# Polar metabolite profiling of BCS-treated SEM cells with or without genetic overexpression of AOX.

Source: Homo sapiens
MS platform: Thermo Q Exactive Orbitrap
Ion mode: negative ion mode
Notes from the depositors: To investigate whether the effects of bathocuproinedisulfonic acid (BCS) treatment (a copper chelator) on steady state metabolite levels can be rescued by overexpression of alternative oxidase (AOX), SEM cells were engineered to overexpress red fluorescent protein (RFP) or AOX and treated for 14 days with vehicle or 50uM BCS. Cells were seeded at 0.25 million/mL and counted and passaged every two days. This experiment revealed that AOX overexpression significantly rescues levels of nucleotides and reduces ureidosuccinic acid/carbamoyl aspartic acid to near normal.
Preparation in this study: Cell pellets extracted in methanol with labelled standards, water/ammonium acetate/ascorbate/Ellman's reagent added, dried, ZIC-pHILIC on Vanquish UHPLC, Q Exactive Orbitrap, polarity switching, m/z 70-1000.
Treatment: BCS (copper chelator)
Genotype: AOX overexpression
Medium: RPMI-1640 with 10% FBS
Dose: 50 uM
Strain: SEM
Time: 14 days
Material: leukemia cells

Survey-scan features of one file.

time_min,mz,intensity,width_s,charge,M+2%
6.66,382.983,7.1e4,13,-,-
6.66,245.039,6.7e4,6,-,-
6.66,118.030,6.5e4,8,-,-
6.68,166.014,1.5e5,8,-,-
6.68,781.954,1.2e5,8,-,-
6.68,145.051,1.1e5,36,-,-
6.68,802.933,1.0e5,6,-,-
6.68,209.003,9.8e4,8,-,-
6.68,146.025,9.0e4,15,-,-
6.68,269.248,7.9e4,8,-,-
6.68,158.127,7.5e4,8,-,-
6.68,185.154,7.3e4,8,-,-
6.68,111.020,6.6e4,6,-,-
6.68,103.040,6.4e4,13,-,-
6.71,151.040,1.3e5,8,-,-
6.71,144.002,1.1e5,8,-,-
6.71,169.016,1.1e5,8,-,-
6.71,721.001,1.1e5,8,-,-
6.71,200.986,7.7e4,8,-,-
6.71,213.186,7.4e4,8,-,-
6.71,131.035,7.3e4,8,-,-
6.73,250.145,9.3e4,15,-,-
6.73,235.034,6.9e4,6,-,-
6.76,273.976,1.5e6,3,-,-
6.76,110.991,1.3e6,6,-,-
6.76,812.923,1.1e6,6,-,-
6.76,586.992,1.0e6,3,-,-
6.76,398.957,9.7e5,4,-,-
6.76,98.743,9.3e5,6,-,-
6.76,200.018,8.2e5,6,-,-
6.76,151.981,7.3e5,6,-,-
6.76,330.046,7.3e5,5,-,-
6.76,232.973,6.7e5,5,-,-
6.76,594.979,5.9e5,3,1,-
6.76,261.980,5.7e5,4,-,-
6.76,273.999,5.5e5,3,-,-
6.76,154.963,5.4e5,6,-,-
6.76,321.985,5.2e5,5,-,-
6.76,416.947,4.9e5,3,1,-
6.76,332.063,4.6e5,5,-,-
6.76,135.986,4.3e5,5,-,-
6.76,458.902,2.8e5,78,-,-
6.76,185.968,2.7e5,6,-,-
6.76,106.996,2.3e5,9,-,-
6.76,154.996,2.1e5,6,-,-
6.76,154.981,1.9e5,6,-,-
6.76,108.003,1.7e5,23,-,-
6.76,277.943,1.7e5,6,-,-
6.76,156.001,1.6e5,8,-,-
6.81,350.975,1.0e6,3,-,-
6.81,260.992,9.9e5,3,-,-
6.81,276.987,6.3e5,4,-,-
6.81,426.937,5.7e5,4,-,-
6.81,586.992,4.7e5,4,-,-
6.81,273.976,4.7e5,3,-,-
6.81,427.054,2.9e5,3,-,-
6.81,277.018,2.2e5,8,-,-
6.81,426.069,1.7e5,5,-,-
6.81,120.999,1.5e5,15,-,-
6.81,761.970,1.4e5,5,-,-
6.81,161.036,1.4e5,21,-,-
6.81,302.052,1.1e5,2,-,-
6.81,166.054,1.1e5,11,-,-
6.81,349.014,1.1e5,5,-,-
6.81,199.018,1.1e5,6,-,-
6.81,84.332,9.2e4,6,-,-
6.81,90.028,8.2e4,35,-,-
6.81,428.933,7.4e4,5,-,-
6.81,154.057,7.3e4,8,-,-
6.81,425.003,6.6e4,3,-,-
6.81,154.048,6.2e4,11,-,-
6.83,127.040,6.1e4,14,-,-
6.86,166.014,1.3e5,74,-,-
6.86,198.986,1.1e5,20,-,-
6.86,334.996,9.2e4,17,-,-
6.86,154.003,7.4e4,11,-,-
6.88,197.977,1.3e5,15,-,-
6.91,197.996,1.2e5,9,-,-
6.91,144.111,8.5e4,26,-,-
6.91,169.087,7.3e4,15,-,-
6.91,152.035,6.7e4,15,-,-
6.91,415.010,6.2e4,23,-,-
6.93,111.009,1.3e6,30,-,-
6.93,157.087,1.7e5,85,-,-
6.93,122.033,7.7e4,21,-,-
6.96,270.101,2.0e5,39,-,-
6.96,138.015,6.7e4,14,-,-
6.96,131.023,6.5e4,17,-,-
6.96,129.030,6.1e4,17,-,-
6.99,87.009,7.0e5,12,-,-
6.99,366.040,1.7e5,24,-,-
6.99,527.043,1.3e5,17,-,-
6.99,509.033,1.1e5,16,1,-
6.99,72.993,1.1e5,76,-,-
6.99,112.012,1.0e5,26,-,-
7.01,226.996,3.7e5,20,-,-
7.01,208.986,9.2e4,17,-,-
7.01,124.988,9.0e4,21,-,-
7.01,131.071,6.9e4,20,-,-
7.01,157.051,6.4e4,17,-,-
7.04,365.036,1.1e6,19,-,-
7.04,112.988,8.1e5,15,-,-
7.04,228.993,1.4e5,17,-,-
7.04,191.039,8.2e4,24,-,-
7.04,172.958,7.8e4,15,-,-
7.04,134.046,7.4e4,17,-,-
7.06,347.026,7.0e5,15,1,-
7.06,174.012,5.4e5,27,1,-
7.06,356.998,2.1e5,20,1,9
7.06,166.054,9.6e4,12,-,-
7.06,100.004,9.2e4,14,-,-
7.06,146.025,7.2e4,21,-,-
7.06,379.015,6.1e4,15,-,-
7.08,364.052,1.7e5,16,-,-
7.09,201.025,4.6e5,23,-,-
7.09,141.017,1.1e5,18,-,-
7.09,174.992,7.1e4,14,-,-
7.09,213.186,7.0e4,21,-,-
7.11,355.052,4.3e5,6,1,-
7.11,320.062,9.7e5,6,1,-
7.11,302.052,7.9e5,5,-,-
7.11,337.041,1.6e5,6,-,-
7.13,319.078,1.1e5,6,-,-
7.14,189.004,4.8e5,26,-,-
7.14,386.972,3.8e5,7,-,-
7.14,323.062,3.5e5,14,1,-
7.14,123.009,1.7e5,45,-,-
7.14,338.073,1.5e5,5,-,-
7.14,185.082,1.1e5,26,-,-
7.14,284.041,9.6e4,6,-,-
7.14,217.083,9.4e4,9,-,-
7.14,185.987,8.8e4,9,-,-
7.14,118.030,8.8e4,20,-,-
7.14,161.045,6.9e4,17,-,-
7.14,185.118,6.6e4,24,-,-
7.16,752.976,1.1e6,7,1,-
7.16,730.991,1.0e6,7,-,-
7.16,121.029,9.5e5,137,-,-
7.16,340.991,6.9e5,5,1,-
7.16,141.019,6.5e5,9,-,-
7.16,378.988,6.3e5,7,1,-
7.16,557.019,4.7e5,6,1,-
7.16,153.067,3.3e5,10,-,-
7.16,115.040,2.9e5,83,-,-
7.16,381.969,2.4e5,9,-,-
7.16,293.051,2.3e5,9,-,-
7.16,116.035,2.2e5,13,-,-
7.16,774.961,2.2e5,7,-,-
7.16,153.019,2.0e5,10,-,-
7.16,439.045,1.8e5,6,-,-
7.16,187.025,1.8e5,9,-,-
7.16,201.981,1.8e5,12,-,-
7.16,351.960,1.7e5,6,-,-
7.16,256.046,1.6e5,7,-,-
7.16,555.003,1.6e5,4,1,-
7.16,333.046,1.5e5,6,-,-
7.16,782.948,1.3e5,9,-,-
7.16,151.051,1.2e5,9,-,-
7.16,639.073,1.2e5,4,-,-
7.16,273.072,1.1e5,9,-,-
7.16,124.991,1.1e5,6,-,-
7.16,353.975,1.1e5,7,-,-
7.16,342.983,1.0e5,8,-,-
7.16,576.079,9.7e4,4,-,-
7.16,303.055,9.4e4,9,-,-
7.16,651.091,8.9e4,9,-,-
7.16,383.968,8.6e4,7,-,-
7.16,111.020,8.4e4,23,-,-
7.16,449.066,8.3e4,7,-,-
7.16,549.968,8.1e4,6,-,-
7.16,205.035,6.7e4,23,-,-
7.16,287.041,6.7e4,13,-,-
7.16,113.035,6.6e4,9,-,-
7.16,344.040,6.5e4,9,-,-
7.16,388.969,6.1e4,6,-,-
7.18,291.008,5.2e5,9,-,-
7.18,231.051,4.7e5,10,1,-
7.18,389.013,2.0e5,9,-,-
7.18,595.976,1.3e5,7,1,-
7.18,505.002,1.2e5,9,-,-
7.19,119.035,1.4e6,9,-,-
7.19,120.999,1.1e6,10,-,-
7.19,593.959,8.2e5,9,1,-
7.19,177.040,7.3e5,76,-,-
7.19,565.005,6.1e5,6,1,13
7.19,142.014,5.0e5,10,-,-
7.19,122.007,3.6e5,9,-,-
7.19,91.249,2.5e5,9,-,-
7.19,136.040,2.5e5,83,-,-
7.19,171.066,2.3e5,13,-,-
7.19,368.983,2.3e5,10,-,-
7.19,110.025,2.2e5,83,-,-
7.19,207.051,2.2e5,33,-,-
7.19,189.040,1.9e5,10,-,-
7.19,134.049,1.3e5,9,-,-
7.19,153.990,1.1e5,7,-,-
7.19,135.056,1.1e5,7,-,-
7.19,533.984,9.9e4,9,-,-
7.19,387.975,9.7e4,7,-,-
7.19,163.061,9.0e4,9,-,-
7.19,129.032,8.9e4,6,-,-
7.19,137.024,8.5e4,86,-,-
7.19,389.052,8.2e4,10,-,-
7.19,335.059,7.5e4,85,-,-
7.19,274.056,6.9e4,4,-,-
7.19,468.964,6.5e4,6,-,-
7.19,350.994,6.4e4,4,-,-
7.19,258.062,6.2e4,7,-,-
7.21,571.016,1.2e5,7,-,-
7.21,318.051,6.1e4,4,-,-
7.21,409.043,9.9e5,50,1,-
7.21,126.905,8.1e5,10,-,-
7.21,493.063,4.8e5,7,-,-
7.21,203.019,3.7e5,10,-,-
7.21,71.014,3.4e5,29,-,-
7.21,294.993,3.0e5,15,-,-
7.21,292.011,3.0e5,9,-,-
7.21,319.048,2.8e5,6,-,-
7.21,165.067,2.6e5,12,-,-
7.21,363.039,2.3e5,6,-,-
7.21,250.065,2.2e5,6,-,-
7.21,579.001,2.1e5,7,1,-
7.21,485.078,2.1e5,9,-,-
7.21,373.022,2.0e5,13,-,-
7.21,492.067,1.6e5,7,-,-
7.21,74.025,1.6e5,7,-,-
7.21,288.975,1.6e5,9,-,-
7.21,431.095,1.5e5,12,-,-
7.21,109.040,1.5e5,13,-,-
7.21,296.476,1.4e5,6,-,-
7.21,564.009,1.4e5,7,-,-
7.21,219.014,1.2e5,28,-,-
7.21,275.041,1.2e5,9,-,-
7.21,293.997,1.2e5,16,-,-
7.21,149.045,1.2e5,7,-,-
7.21,275.021,1.1e5,6,-,-
7.21,304.067,9.8e4,6,-,-
7.21,187.072,9.8e4,6,-,-
7.21,362.042,8.8e4,9,-,-
7.21,322.980,8.5e4,4,-,-
7.21,405.047,7.9e4,7,-,-
7.21,201.088,7.6e4,7,-,-
7.21,229.083,7.0e4,7,-,-
7.21,361.022,6.4e4,6,-,-
7.23,586.992,1.3e6,3,1,12
7.23,518.962,1.2e6,8,1,17
7.23,260.992,6.2e5,3,1,-
7.23,276.987,3.6e5,4,-,-
7.23,398.960,2.9e5,2,-,-
7.23,365.053,2.0e5,9,-,-
7.23,425.003,1.7e5,7,-,-
7.23,261.980,1.2e5,4,-,-
7.23,244.007,1.0e5,9,-,-
7.23,416.945,9.5e4,4,-,-
7.24,123.999,1.5e6,10,1,-
7.24,138.986,1.4e6,6,-,-
7.24,116.072,1.4e6,12,-,-
7.24,114.056,1.4e6,6,-,-
7.24,229.986,8.3e5,3,-,-
7.24,241.020,6.9e5,7,-,-
7.24,150.002,5.8e5,10,-,-
7.24,275.979,5.3e5,3,-,-
7.24,350.976,4.9e5,3,1,-
7.24,115.003,4.4e5,13,-,-
7.24,197.030,4.0e5,10,-,-
7.24,406.993,2.9e5,5,-,-
7.24,280.068,2.6e5,9,-,-
7.24,151.026,2.5e5,7,-,-
7.24,108.003,2.1e5,33,-,-
7.24,110.991,2.1e5,6,-,-
7.24,334.990,1.8e5,10,-,-
7.24,760.967,1.8e5,9,-,-
7.24,151.994,1.7e5,57,-,-
7.24,197.977,1.4e5,17,-,-
7.24,197.045,1.2e5,9,-,-
7.24,625.952,1.1e5,4,-,-
7.24,201.113,1.0e5,33,-,-
7.24,407.027,9.9e4,12,-,-
7.24,247.046,9.0e4,9,-,-
7.24,103.040,6.8e4,18,-,-
7.26,502.980,1.6e5,7,-,-
7.26,318.932,1.4e5,12,-,-
7.26,152.996,9.5e5,9,-,-
7.26,380.986,7.2e5,27,-,-
7.26,423.059,2.2e5,16,-,-
7.26,126.020,1.9e5,12,-,-
7.26,144.030,1.1e5,83,-,-
7.26,494.068,1.1e5,9,-,-
7.26,298.003,9.9e4,12,-,-
7.26,385.089,9.8e4,9,-,-
7.26,121.082,8.1e4,6,-,-
7.26,580.999,6.9e4,9,-,-
7.28,245.039,3.7e5,9,1,-
7.29,242.028,1.4e6,8,1,5
7.29,85.029,1.3e6,18,-,-
7.29,120.070,7.9e5,6,-,-
7.29,98.025,1.4e5,59,-,-
7.29,197.995,1.4e5,21,-,-
7.29,217.016,1.3e5,15,-,-
7.29,278.013,1.2e5,8,-,-
7.29,228.012,1.1e5,7,-,-
7.29,185.118,1.1e5,13,-,-
7.29,387.821,1.0e5,11,-,-
7.29,421.003,8.7e4,5,-,-
7.29,335.038,7.9e4,25,-,-
7.29,291.160,6.3e4,13,-,-
7.31,405.028,3.7e5,7,-,-
7.31,367.006,3.1e5,15,-,-
7.31,138.002,1.2e6,28,-,-
7.31,91.022,5.7e5,4,-,-
7.31,228.996,1.5e5,7,-,-
7.31,381.990,1.4e5,21,-,-
7.31,343.029,1.3e5,9,1,-
7.31,319.987,1.3e5,9,-,-
7.31,118.041,8.7e4,47,-,-
7.31,525.045,8.6e4,13,1,-
7.31,281.028,7.4e4,9,-,-
7.34,135.030,9.3e5,18,1,-
7.34,143.108,8.0e5,143,-,-
7.34,265.056,1.8e5,10,-,-
7.34,423.039,1.2e5,47,-,-
7.34,157.051,8.3e4,44,-,-
7.34,382.982,8.2e4,15,-,-
7.34,305.052,7.6e4,16,-,-
7.34,129.030,7.4e4,48,-,-
7.34,368.010,6.8e4,9,-,-
7.34,355.001,6.2e4,7,-,-
7.36,120.070,1.1e6,9,-,-
7.36,71.014,2.8e5,20,-,-
7.36,372.971,2.4e5,39,-,-
7.36,182.999,1.2e5,25,-,-
7.36,209.003,9.0e4,35,-,-
7.36,378.031,8.8e4,9,-,-
7.36,127.040,6.9e4,6,-,-
7.39,87.009,9.2e5,21,-,-
7.39,115.076,6.7e5,144,-,-
7.39,151.061,4.1e5,13,-,-
7.39,124.022,3.8e5,60,-,-
7.39,141.019,3.4e5,19,-,-
7.39,164.989,2.0e5,24,-,-
7.39,215.020,1.7e5,9,-,-
7.39,255.062,1.3e5,7,-,-
7.39,185.155,1.1e5,80,-,-
7.39,334.995,6.4e4,9,-,-
7.40,461.074,7.1e5,17,1,-
7.41,168.008,1.9e5,39,-,-
7.41,460.077,1.7e5,19,-,-
7.41,458.902,1.7e5,31,-,-
7.41,303.035,1.6e5,24,-,-
7.41,141.092,7.4e4,32,-,-
7.41,172.033,7.2e4,13,-,-
7.41,125.024,6.9e4,30,-,-
7.41,153.030,6.6e4,6,-,-
7.41,221.030,6.4e4,7,-,-
7.41,477.069,6.2e4,14,-,-
7.43,229.986,2.7e5,4,-,-
7.43,351.073,8.9e4,12,-,-
7.43,478.088,7.1e4,15,-,-
7.44,275.013,6.7e5,4,1,-
7.44,362.993,5.3e5,4,1,-
7.44,199.170,3.9e5,82,-,-
7.44,183.988,1.4e5,25,-,-
7.44,355.052,1.1e5,15,-,-
7.44,276.987,1.0e5,6,-,-
7.44,159.066,8.3e4,53,-,-
7.44,158.003,7.2e4,6,-,-
7.44,143.035,6.6e4,12,-,-
7.44,163.113,6.4e4,23,-,-
7.46,91.022,1.4e6,10,-,-
7.46,80.965,7.6e5,47,-,-
7.46,171.030,7.5e5,35,-,-
7.46,127.999,2.6e5,36,-,-
7.46,379.978,1.8e5,27,-,-
7.46,169.000,1.2e5,39,-,-
7.46,205.160,1.1e5,48,-,-
7.46,197.996,1.0e5,17,-,-
7.46,161.036,1.0e5,54,-,-
7.46,375.074,9.5e4,10,1,-
7.46,531.116,8.9e4,12,1,-
7.46,371.066,8.8e4,38,-,-
7.46,163.061,7.6e4,47,-,-
7.46,304.036,7.1e4,12,-,-
7.46,131.071,6.8e4,36,-,-
7.46,93.001,6.4e4,15,-,-
7.46,475.089,6.1e4,15,-,-
7.49,187.097,3.1e5,22,-,-
7.49,479.084,2.6e5,18,1,6
7.49,219.032,1.4e5,9,-,-
7.49,152.980,7.0e4,41,-,-
7.49,183.012,6.8e4,48,-,-
7.49,96.009,6.4e4,38,-,-
7.51,138.986,8.8e5,12,-,-
7.51,123.015,7.9e5,42,-,-
7.51,229.986,7.1e5,3,-,-
7.51,362.993,4.8e5,3,-,-
7.51,350.975,4.8e5,3,1,-
7.51,406.043,3.9e5,32,-,-
7.51,297.047,3.2e5,47,-,-
7.51,305.032,2.9e5,12,-,-
7.51,122.991,2.7e5,42,-,-
